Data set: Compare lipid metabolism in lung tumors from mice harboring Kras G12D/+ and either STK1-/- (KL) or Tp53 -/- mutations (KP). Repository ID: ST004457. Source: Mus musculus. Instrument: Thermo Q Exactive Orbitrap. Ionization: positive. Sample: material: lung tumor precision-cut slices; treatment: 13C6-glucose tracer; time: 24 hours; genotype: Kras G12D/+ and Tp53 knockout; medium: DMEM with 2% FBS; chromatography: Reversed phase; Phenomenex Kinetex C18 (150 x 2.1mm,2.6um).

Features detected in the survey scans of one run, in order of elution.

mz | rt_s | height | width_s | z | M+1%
910.785 | 938 | 6.0e6 | 26 | - | -
897.694 | 938 | 2.4e6 | 14 | - | -
905.781 | 938 | 2.2e6 | 13 | 1 | 56
591.571 | 938 | 1.0e6 | 7 | - | -
609.582 | 938 | 8.3e5 | 7 | 1 | 50
824.743 | 939 | 2.9e6 | 23 | - | -
825.746 | 939 | 2.6e6 | 22 | 1 | 62
954.760 | 939 | 1.8e6 | 20 | - | -
682.689 | 939 | 8.3e5 | 6 | 1 | 56
901.769 | 939 | 1.6e6 | 13 | - | -
783.718 | 939 | 1.4e6 | 24 | - | -
858.752 | 939 | 8.3e5 | 6 | - | -
899.763 | 940 | 2.8e6 | 9 | - | -
898.759 | 940 | 2.2e6 | 10 | - | -
901.708 | 940 | 1.6e6 | 9 | - | -
920.756 | 940 | 9.5e5 | 3 | - | -
953.757 | 940 | 2.4e6 | 22 | - | -
898.699 | 940 | 1.5e6 | 13 | - | -
912.794 | 940 | 1.4e6 | 37 | - | -
1057.296 | 940 | 1.4e6 | 6 | - | -
907.790 | 940 | 8.7e5 | 12 | - | -
742.649 | 941 | 7.8e6 | 18 | - | -
578.523 | 941 | 1.1e6 | 30 | - | -
1054.296 | 941 | 2.7e6 | 5 | 1 | 90
900.704 | 941 | 1.9e6 | 17 | - | -
956.854 | 941 | 8.8e5 | 28 | - | -
686.641 | 941 | 8.4e5 | 4 | 1 | 38
915.795 | 942 | 1.6e6 | 19 | - | -
944.826 | 942 | 9.1e5 | 7 | - | -
1058.296 | 942 | 8.2e5 | 6 | - | -
743.653 | 942 | 4.6e6 | 19 | 1 | 31
894.703 | 942 | 4.2e6 | 19 | - | -
977.757 | 942 | 2.9e6 | 15 | 1 | 71
880.735 | 942 | 2.1e6 | 19 | - | -
1734.469 | 942 | 1.1e6 | 13 | - | -
925.736 | 943 | 2.8e6 | 10 | 1 | 76
952.796 | 944 | 1.2e6 | 19 | - | -
902.782 | 944 | 3.5e6 | 18 | 1 | 68
622.650 | 944 | 9.1e5 | 6 | 1 | 45
895.705 | 945 | 1.3e6 | 20 | - | -
1727.507 | 945 | 1.2e6 | 14 | 1 | 141
857.732 | 945 | 1.1e6 | 12 | - | -
987.914 | 945 | 1.0e6 | 23 | - | -
893.700 | 945 | 6.4e6 | 22 | - | -
914.793 | 945 | 2.2e6 | 18 | - | -
1732.463 | 945 | 1.4e6 | 13 | 1 | 106
858.735 | 945 | 1.0e6 | 6 | - | -
1783.482 | 946 | 9.3e5 | 14 | 1 | 76
879.731 | 947 | 6.4e6 | 18 | - | -
906.754 | 947 | 8.4e5 | 10 | - | -
955.849 | 947 | 1.2e6 | 16 | - | -
938.816 | 947 | 8.1e5 | 7 | 1 | 85
1002.760 | 947 | 8.0e5 | 18 | - | -
855.744 | 948 | 2.1e6 | 13 | 1 | 70
829.762 | 948 | 1.7e6 | 24 | - | -
902.741 | 948 | 1.9e6 | 14 | - | -
944.718 | 948 | 1.9e6 | 23 | - | -
956.807 | 948 | 9.8e5 | 23 | 1 | 45
828.759 | 948 | 9.0e5 | 10 | - | -
625.519 | 949 | 1.5e6 | 32 | - | -
1001.755 | 949 | 9.1e5 | 19 | - | -
827.693 | 949 | 8.8e5 | 10 | - | -
907.753 | 949 | 8.7e5 | 9 | - | -
901.736 | 950 | 3.5e6 | 13 | - | -
898.726 | 950 | 2.6e6 | 12 | 1 | 59
830.764 | 950 | 1.7e6 | 20 | - | -
916.797 | 950 | 1.1e6 | 19 | - | -
1019.780 | 950 | 6.3e6 | 11 | 1 | 69
1472.033 | 950 | 1.9e6 | 8 | - | -
965.810 | 950 | 8.0e5 | 21 | 1 | 66
823.740 | 951 | 7.4e6 | 25 | - | -
1473.978 | 951 | 3.8e6 | 12 | 1 | 102
909.764 | 951 | 8.7e5 | 4 | - | -
601.519 | 951 | 7.3e6 | 10 | 1 | 43
1016.770 | 951 | 5.9e6 | 13 | 1 | 77
943.715 | 951 | 3.5e6 | 23 | - | -
814.671 | 951 | 2.5e6 | 6 | 1 | 66
905.748 | 951 | 1.7e6 | 12 | - | -
900.732 | 951 | 1.0e6 | 10 | - | -
780.708 | 952 | 1.1e6 | 16 | - | -
964.807 | 952 | 1.0e6 | 9 | - | -
953.798 | 952 | 8.7e5 | 21 | - | -
759.573 | 952 | 9.1e5 | 21 | - | -
1452.999 | 953 | 8.0e6 | 10 | 1 | 48
577.519 | 953 | 2.1e6 | 36 | - | -
1703.507 | 953 | 1.2e6 | 15 | - | -
945.722 | 953 | 9.3e5 | 13 | - | -
932.846 | 954 | 1.7e6 | 20 | 1 | 69
780.743 | 955 | 1.2e6 | 14 | 1 | 55
853.760 | 955 | 8.5e5 | 5 | - | -
948.774 | 956 | 1.3e6 | 16 | - | -
1709.466 | 957 | 1.1e6 | 21 | - | -
931.842 | 957 | 3.1e6 | 24 | - | -
1704.511 | 957 | 1.4e6 | 9 | 1 | 65
825.659 | 958 | 9.2e5 | 10 | - | -
805.748 | 958 | 1.1e6 | 14 | 1 | 32
961.805 | 958 | 8.6e5 | 15 | - | -
1708.463 | 959 | 1.1e6 | 16 | - | -
824.655 | 959 | 1.4e6 | 9 | - | -
933.781 | 959 | 1.1e6 | 23 | - | -
929.834 | 960 | 7.3e6 | 25 | 1 | 38
931.772 | 960 | 4.3e6 | 20 | - | -
804.743 | 960 | 1.7e6 | 15 | - | -
680.634 | 961 | 1.5e6 | 12 | - | -
981.788 | 961 | 1.1e6 | 11 | - | -
932.775 | 961 | 2.7e6 | 27 | - | -
859.713 | 961 | 1.7e6 | 14 | 1 | 65
986.911 | 961 | 1.2e6 | 6 | - | -
1026.848 | 961 | 1.1e6 | 8 | - | -
951.723 | 961 | 1.1e6 | 12 | - | -
547.472 | 961 | 9.2e5 | 19 | - | -
838.735 | 961 | 8.4e5 | 11 | - | -
886.785 | 962 | 7.9e6 | 26 | 1 | 69
920.828 | 962 | 1.4e6 | 18 | - | -
947.709 | 962 | 1.4e6 | 18 | - | -
899.710 | 962 | 8.3e5 | 3 | - | -
509.493 | 962 | 1.5e6 | 13 | 1 | 39
948.713 | 962 | 1.4e6 | 10 | 1 | 33
603.535 | 963 | 1.6e6 | 31 | - | -
837.733 | 963 | 1.1e6 | 17 | - | -
977.836 | 963 | 7.9e6 | 42 | - | -
1686.468 | 964 | 3.1e6 | 17 | 1 | 45
860.769 | 964 | 1.4e6 | 16 | - | -
1734.558 | 964 | 1.0e6 | 13 | - | -
862.785 | 965 | 2.4e6 | 7 | 1 | 46
891.796 | 965 | 2.4e6 | 16 | - | -
889.796 | 965 | 1.3e6 | 13 | - | -
899.765 | 965 | 1.1e6 | 6 | - | -
720.650 | 965 | 8.9e5 | 11 | - | -
950.719 | 966 | 1.4e6 | 23 | - | -
861.772 | 966 | 1.1e6 | 13 | - | -
1679.507 | 966 | 7.6e6 | 14 | 1 | 108
1683.521 | 966 | 8.5e5 | 12 | - | -
1735.561 | 966 | 8.0e5 | 14 | - | -
944.760 | 967 | 4.6e6 | 23 | - | -
892.798 | 967 | 1.2e6 | 18 | - | -
576.507 | 967 | 7.1e6 | 19 | - | -
1684.463 | 967 | 4.3e6 | 17 | 1 | 121
890.792 | 967 | 3.6e6 | 21 | - | -
1500.996 | 968 | 1.3e6 | 9 | - | -
887.824 | 968 | 8.1e5 | 3 | - | -
1419.007 | 968 | 7.9e5 | 9 | - | -
878.780 | 968 | 5.5e6 | 19 | - | -
1479.015 | 968 | 2.3e6 | 8 | 1 | 52
577.509 | 969 | 1.4e6 | 13 | - | -
666.676 | 970 | 5.2e6 | 6 | 1 | 56
1495.038 | 970 | 2.6e6 | 9 | - | -
1478.011 | 970 | 2.9e6 | 7 | - | -
921.830 | 970 | 8.6e5 | 16 | - | -
744.592 | 971 | 5.2e6 | 7 | - | -
1682.517 | 971 | 2.2e6 | 12 | - | -
627.535 | 971 | 2.1e6 | 9 | 1 | 50
1499.993 | 971 | 1.8e6 | 7 | - | -
877.770 | 971 | 1.6e6 | 11 | - | -
699.596 | 971 | 1.5e6 | 7 | 1 | 70
855.731 | 971 | 6.9e6 | 19 | 1 | 29
727.566 | 971 | 4.3e6 | 8 | 1 | 53
876.704 | 971 | 3.1e6 | 15 | - | -
1496.042 | 971 | 2.8e6 | 9 | 1 | 54
873.694 | 971 | 2.3e6 | 18 | 1 | 58
881.780 | 971 | 2.0e6 | 12 | - | -
878.744 | 971 | 1.1e6 | 8 | - | -
671.503 | 971 | 9.9e5 | 13 | - | -
916.708 | 971 | 8.0e5 | 6 | - | -
745.595 | 972 | 2.2e6 | 8 | - | -
997.726 | 972 | 1.8e6 | 25 | - | -
1003.852 | 972 | 1.7e6 | 28 | - | -
1738.509 | 972 | 8.1e5 | 14 | - | -
879.783 | 973 | 3.9e6 | 18 | - | -
947.745 | 973 | 8.2e5 | 23 | - | -
876.764 | 974 | 1.2e6 | 8 | - | -
830.724 | 974 | 2.1e6 | 10 | 1 | 45
834.737 | 975 | 1.1e6 | 11 | 1 | 36
886.820 | 975 | 8.9e5 | 20 | - | -
983.874 | 975 | 8.3e5 | 23 | - | -
810.755 | 975 | 1.3e6 | 14 | - | -
1002.848 | 976 | 2.2e6 | 27 | - | -
933.731 | 976 | 1.3e6 | 16 | - | -
877.706 | 976 | 1.2e6 | 15 | - | -
982.791 | 976 | 9.4e5 | 3 | - | -
957.764 | 976 | 8.3e5 | 7 | - | -
666.686 | 977 | 9.0e5 | 8 | - | -
1531.393 | 977 | 8.4e5 | 5 | 1 | 132
700.658 | 978 | 2.0e6 | 8 | 1 | 66
664.678 | 978 | 2.0e6 | 8 | 1 | 47
630.618 | 978 | 1.0e6 | 24 | 1 | 63
958.822 | 978 | 4.5e6 | 20 | - | -
833.733 | 978 | 1.9e6 | 8 | - | -
684.695 | 978 | 1.6e6 | 7 | 1 | 41
960.828 | 978 | 1.2e6 | 18 | - | -
871.706 | 978 | 9.4e5 | 5 | - | -
934.734 | 978 | 8.3e5 | 17 | - | -
682.689 | 979 | 2.3e6 | 8 | - | -
1042.786 | 979 | 1.4e6 | 11 | - | -
642.655 | 979 | 8.4e5 | 4 | - | -
836.808 | 979 | 2.2e6 | 17 | - | -
1043.789 | 981 | 1.1e6 | 10 | - | -
683.692 | 981 | 8.3e5 | 9 | - | -
636.665 | 982 | 8.6e6 | 7 | 1 | 49
959.825 | 982 | 3.0e6 | 19 | - | -
935.825 | 982 | 1.4e6 | 24 | - | -
640.679 | 982 | 1.0e6 | 6 | - | -
570.524 | 982 | 8.1e5 | 6 | 1 | 59
910.786 | 982 | 3.9e6 | 21 | - | -
936.801 | 982 | 2.5e6 | 17 | 1 | 55
924.713 | 982 | 2.1e6 | 14 | - | -
1427.996 | 982 | 1.5e6 | 15 | - | -
837.810 | 982 | 1.4e6 | 18 | - | -
981.868 | 982 | 1.0e6 | 22 | 1 | 40
1051.914 | 982 | 8.0e5 | 13 | - | -
998.729 | 983 | 1.5e6 | 24 | - | -
1001.739 | 983 | 2.2e6 | 10 | - | -
704.691 | 983 | 9.4e5 | 8 | 1 | 46
998.790 | 984 | 1.9e6 | 13 | 1 | 18
1445.022 | 984 | 1.6e6 | 18 | 1 | 76
1449.977 | 984 | 8.3e5 | 11 | 1 | 89
1000.736 | 985 | 3.0e6 | 12 | - | -
911.790 | 985 | 2.9e6 | 17 | - | -
926.720 | 985 | 2.7e6 | 19 | 1 | 59
884.753 | 985 | 1.1e6 | 24 | - | -
999.732 | 985 | 8.9e5 | 9 | - | -
908.844 | 985 | 4.0e6 | 24 | 1 | 47
908.776 | 985 | 2.2e6 | 39 | - | -
1428.999 | 985 | 1.3e6 | 19 | - | -
942.810 | 985 | 9.8e5 | 15 | - | -
1016.709 | 985 | 8.3e5 | 10 | - | -
874.727 | 986 | 2.9e6 | 15 | 1 | 68
906.839 | 986 | 2.3e6 | 29 | - | -
934.822 | 986 | 2.0e6 | 21 | - | -
877.736 | 986 | 1.7e6 | 12 | - | -
925.716 | 986 | 9.8e5 | 10 | - | -
982.822 | 986 | 7.9e5 | 16 | - | -
923.710 | 986 | 3.9e6 | 17 | - | -
849.695 | 986 | 2.8e6 | 15 | - | -
857.782 | 986 | 2.5e6 | 13 | - | -
1048.833 | 986 | 8.3e5 | 15 | - | -
944.761 | 987 | 5.7e6 | 13 | - | -
687.624 | 987 | 8.7e5 | 10 | - | -
939.684 | 987 | 1.1e6 | 10 | - | -
852.704 | 989 | 3.6e6 | 14 | - | -
853.769 | 989 | 3.3e6 | 12 | - | -
957.787 | 989 | 1.2e6 | 34 | 1 | 42
905.747 | 989 | 4.7e6 | 23 | - | -
851.762 | 989 | 3.7e6 | 12 | - | -
850.758 | 989 | 3.7e6 | 13 | - | -
950.720 | 989 | 2.6e6 | 12 | 1 | 65
856.780 | 989 | 2.0e6 | 10 | - | -
861.800 | 989 | 1.9e6 | 22 | - | -
850.697 | 989 | 1.7e6 | 15 | 1 | 31
883.749 | 989 | 1.7e6 | 21 | - | -
941.810 | 989 | 1.7e6 | 15 | - | -
947.710 | 989 | 1.5e6 | 10 | 1 | 83
712.602 | 989 | 9.9e5 | 12 | - | -
865.668 | 989 | 9.1e5 | 11 | 1 | 63
878.740 | 990 | 1.1e6 | 9 | - | -
855.777 | 990 | 2.1e6 | 9 | - | -
852.765 | 991 | 2.2e6 | 12 | - | -
911.823 | 991 | 2.2e6 | 36 | - | -
563.540 | 992 | 2.7e6 | 32 | - | -
811.740 | 992 | 9.5e5 | 16 | - | -
919.716 | 992 | 5.4e6 | 22 | 1 | 61
809.733 | 992 | 4.4e6 | 16 | - | -
955.763 | 992 | 1.4e6 | 22 | 1 | 35
1478.000 | 992 | 1.1e6 | 9 | - | -
1785.498 | 992 | 9.3e5 | 17 | - | -
1454.011 | 993 | 4.5e6 | 11 | 1 | 88
853.707 | 993 | 1.7e6 | 13 | - | -
940.808 | 993 | 1.7e6 | 21 | - | -
891.780 | 993 | 1.6e6 | 28 | 1 | 71
913.831 | 993 | 8.6e5 | 27 | - | -
912.827 | 993 | 7.9e5 | 17 | - | -
1471.038 | 993 | 5.1e6 | 9 | 1 | 87
806.723 | 993 | 3.2e6 | 17 | 1 | 61
1474.047 | 993 | 1.1e6 | 7 | - | -
1152.856 | 993 | 8.6e5 | 6 | 1 | 87
913.761 | 994 | 3.2e6 | 21 | 1 | 67
841.765 | 994 | 2.9e6 | 20 | 1 | 70
1476.996 | 994 | 2.6e6 | 9 | - | -
564.543 | 994 | 1.5e6 | 17 | - | -
969.732 | 994 | 1.5e6 | 20 | - | -
921.721 | 994 | 1.3e6 | 10 | - | -
975.818 | 994 | 6.1e6 | 25 | - | -
863.746 | 994 | 2.9e6 | 26 | 1 | 59
787.771 | 994 | 2.3e6 | 12 | - | -
793.791 | 994 | 2.0e6 | 11 | 1 | 64
797.804 | 994 | 1.1e6 | 10 | - | -
958.791 | 994 | 8.4e5 | 17 | - | -
526.482 | 994 | 7.9e5 | 12 | - | -
601.519 | 995 | 7.1e6 | 11 | 1 | 44
537.524 | 995 | 4.5e6 | 25 | - | -
780.748 | 995 | 3.3e6 | 12 | - | -
1473.045 | 995 | 2.2e6 | 11 | - | -
810.737 | 995 | 2.2e6 | 13 | - | -
792.788 | 995 | 1.5e6 | 12 | - | -
801.818 | 995 | 1.2e6 | 8 | - | -
684.613 | 995 | 1.0e6 | 7 | 1 | 54
775.731 | 995 | 4.2e6 | 12 | - | -
778.741 | 995 | 3.2e6 | 11 | - | -
782.754 | 995 | 2.9e6 | 9 | - | -
1475.993 | 995 | 2.2e6 | 13 | - | -
881.759 | 995 | 1.6e6 | 11 | - | -
585.524 | 995 | 1.3e6 | 20 | - | -
795.798 | 996 | 1.7e6 | 12 | 1 | 48
783.758 | 996 | 3.5e6 | 11 | 1 | 59
776.734 | 996 | 3.4e6 | 12 | - | -
788.774 | 996 | 1.6e6 | 12 | - | -
781.751 | 997 | 5.0e6 | 12 | - | -
779.744 | 997 | 4.9e6 | 11 | - | -
928.796 | 997 | 3.0e6 | 19 | 1 | 60
799.812 | 997 | 1.2e6 | 9 | 1 | 57
776.673 | 997 | 9.2e5 | 9 | - | -
777.737 | 997 | 4.5e6 | 12 | - | -
789.778 | 997 | 2.3e6 | 12 | 1 | 62
1128.316 | 998 | 3.9e6 | 6 | 1 | 87
993.733 | 998 | 1.2e6 | 10 | - | -
925.778 | 998 | 8.3e5 | 21 | - | -
774.727 | 998 | 2.9e6 | 12 | - | -
914.816 | 998 | 2.4e6 | 26 | - | -
538.527 | 998 | 1.7e6 | 24 | - | -
924.750 | 998 | 8.9e5 | 12 | - | -
923.746 | 998 | 8.4e5 | 19 | - | -
979.763 | 1000 | 1.7e6 | 10 | - | -
746.681 | 1000 | 5.8e6 | 23 | - | -
529.498 | 1000 | 1.4e6 | 8 | 1 | 49
546.524 | 1000 | 1.4e6 | 7 | - | -
865.805 | 1001 | 5.5e6 | 23 | - | -
977.758 | 1001 | 4.9e6 | 14 | 1 | 69
748.688 | 1001 | 1.2e6 | 19 | - | -
907.772 | 1002 | 5.1e6 | 36 | - | -
915.819 | 1003 | 1.6e6 | 21 | - | -
809.490 | 1003 | 1.4e6 | 8 | 1 | 54
976.735 | 1004 | 3.9e6 | 17 | - | -
866.808 | 1004 | 1.6e6 | 23 | - | -
593.587 | 1004 | 8.8e5 | 7 | 1 | 35
967.820 | 1004 | 7.9e5 | 7 | - | -
974.729 | 1005 | 2.8e6 | 14 | - | -
989.698 | 1005 | 9.1e5 | 9 | 1 | 50
918.695 | 1005 | 8.7e5 | 18 | - | -
906.835 | 1005 | 8.2e5 | 8 | - | -
747.684 | 1005 | 3.3e6 | 21 | - | -
865.699 | 1006 | 1.5e6 | 9 | - | -
992.709 | 1006 | 1.1e6 | 10 | 1 | 40
973.725 | 1006 | 3.6e6 | 15 | - | -
977.736 | 1006 | 2.0e6 | 14 | 1 | 32
959.745 | 1006 | 1.4e6 | 17 | - | -
930.790 | 1006 | 1.2e6 | 18 | 1 | 81
609.524 | 1006 | 8.6e5 | 20 | - | -
681.695 | 1007 | 5.6e6 | 9 | - | -
885.672 | 1007 | 1.0e6 | 11 | 1 | 67
975.732 | 1007 | 9.9e5 | 12 | - | -
842.805 | 1007 | 8.8e6 | 16 | - | -
863.692 | 1007 | 5.9e6 | 12 | 1 | 68
843.808 | 1009 | 2.7e6 | 15 | - | -
899.711 | 1009 | 2.6e6 | 21 | - | -
683.701 | 1009 | 1.1e6 | 9 | - | -
960.749 | 1009 | 9.7e5 | 10 | - | -
684.705 | 1009 | 1.6e6 | 8 | - | -
688.718 | 1009 | 9.0e5 | 6 | 1 | 45
933.809 | 1009 | 8.3e5 | 18 | - | -
686.711 | 1010 | 1.1e6 | 7 | - | -
682.698 | 1011 | 3.1e6 | 8 | - | -
913.805 | 1011 | 1.2e6 | 25 | - | -
857.741 | 1011 | 1.1e6 | 27 | - | -
998.817 | 1011 | 5.4e6 | 42 | 1 | 76
933.763 | 1011 | 2.2e6 | 12 | 1 | 60
930.759 | 1012 | 4.7e6 | 20 | 1 | 37
535.508 | 1012 | 1.4e6 | 19 | - | -
1022.799 | 1012 | 2.5e6 | 12 | - | -
932.806 | 1012 | 1.4e6 | 30 | - | -
885.731 | 1012 | 1.3e6 | 15 | - | -
628.538 | 1012 | 8.9e5 | 7 | - | -
840.795 | 1012 | 8.5e5 | 12 | - | -
831.763 | 1013 | 4.3e6 | 17 | - | -
859.749 | 1013 | 1.7e6 | 28 | 1 | 71
1497.054 | 1014 | 2.0e6 | 10 | 1 | 82
627.535 | 1014 | 1.9e6 | 11 | - | -
1480.027 | 1014 | 1.7e6 | 10 | 1 | 96
917.812 | 1014 | 1.6e6 | 21 | 1 | 58
957.857 | 1014 | 1.5e6 | 28 | - | -
903.722 | 1014 | 1.4e6 | 20 | - | -
647.573 | 1014 | 2.2e6 | 15 | - | -
980.864 | 1014 | 1.2e6 | 56 | - | -
879.799 | 1014 | 1.1e6 | 18 | - | -
1503.013 | 1014 | 1.0e6 | 12 | - | -
928.813 | 1014 | 8.3e5 | 10 | - | -
1021.796 | 1015 | 3.4e6 | 12 | - | -
832.766 | 1015 | 1.2e6 | 15 | - | -
953.757 | 1015 | 6.3e6 | 31 | - | -
1018.785 | 1015 | 3.6e6 | 13 | 1 | 71
725.694 | 1015 | 1.6e6 | 17 | 1 | 53
969.731 | 1015 | 1.3e6 | 16 | 1 | 85
1023.801 | 1015 | 9.6e5 | 9 | - | -
895.716 | 1016 | 6.1e6 | 23 | - | -
902.720 | 1016 | 3.1e6 | 23 | - | -
945.732 | 1016 | 1.3e6 | 10 | 1 | 69
1502.009 | 1016 | 9.4e5 | 11 | - | -
974.788 | 1017 | 1.3e6 | 13 | - | -
830.760 | 1017 | 7.4e6 | 19 | - | -
899.771 | 1017 | 7.3e6 | 10 | 1 | 20
575.503 | 1017 | 4.5e6 | 25 | - | -
